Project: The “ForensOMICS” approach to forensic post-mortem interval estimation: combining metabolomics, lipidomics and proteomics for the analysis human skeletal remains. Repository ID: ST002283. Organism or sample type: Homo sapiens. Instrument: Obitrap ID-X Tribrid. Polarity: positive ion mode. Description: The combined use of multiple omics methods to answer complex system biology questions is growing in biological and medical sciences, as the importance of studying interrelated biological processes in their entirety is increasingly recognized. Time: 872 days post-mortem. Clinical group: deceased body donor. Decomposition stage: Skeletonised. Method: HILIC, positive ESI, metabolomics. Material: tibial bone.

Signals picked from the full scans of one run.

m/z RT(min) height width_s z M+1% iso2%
402.2344 9.44 1.0e5 5 1 18 -
424.2165 9.45 1.5e5 5 1 17 -
174.1234 9.46 8.3e4 5 - - -
169.9856 9.47 4.8e5 4 - - -
126.0217 9.47 4.6e5 4 - - -
148.0036 9.47 1.2e5 3 - - -
539.2450 9.47 1.0e5 6 - - -
267.1425 9.47 8.8e4 3 - - -
316.9818 9.47 7.5e4 3 - - -
305.9602 9.48 2.4e5 4 - - -
286.1869 9.48 1.8e5 5 1 11 -
237.9728 9.48 1.0e5 4 - - -
400.2189 9.48 8.1e4 5 - - -
373.9482 9.48 7.7e4 4 - - -
509.9219 9.48 6.8e4 4 - - -
623.9530 9.48 5.9e4 17 - - -
441.9352 9.48 5.8e4 4 - - -
542.2922 9.49 6.3e4 3 1 33 -
356.2039 9.50 7.6e4 8 - - -
471.2556 9.50 1.2e5 4 1 16 -
272.1600 9.50 9.2e4 6 - - -
417.8793 9.50 7.1e4 26 - - -
184.9852 9.51 1.5e5 6 - - -
306.8938 9.51 1.1e5 13 - - -
139.9876 9.51 9.4e4 6 - - -
140.9955 9.51 5.6e4 6 - - -
246.1444 9.51 5.4e4 4 - - -
161.9693 9.51 5.3e4 6 - - -
336.1639 9.53 6.9e4 5 - - -
175.1074 9.53 6.0e4 4 - - -
430.9134 9.54 1.1e5 28 - - -
444.2450 9.55 6.3e4 5 - - -
258.1307 9.56 2.9e5 4 1 12 -
130.1588 9.56 2.5e5 32 - - -
358.2082 9.56 1.3e5 4 - - -
489.2448 9.56 8.8e4 5 1 22 -
380.1906 9.57 2.3e5 4 1 17 -
362.9261 9.57 9.3e4 29 - - -
127.0500 9.57 9.3e4 6 - - -
226.9511 9.58 4.5e5 37 - - -
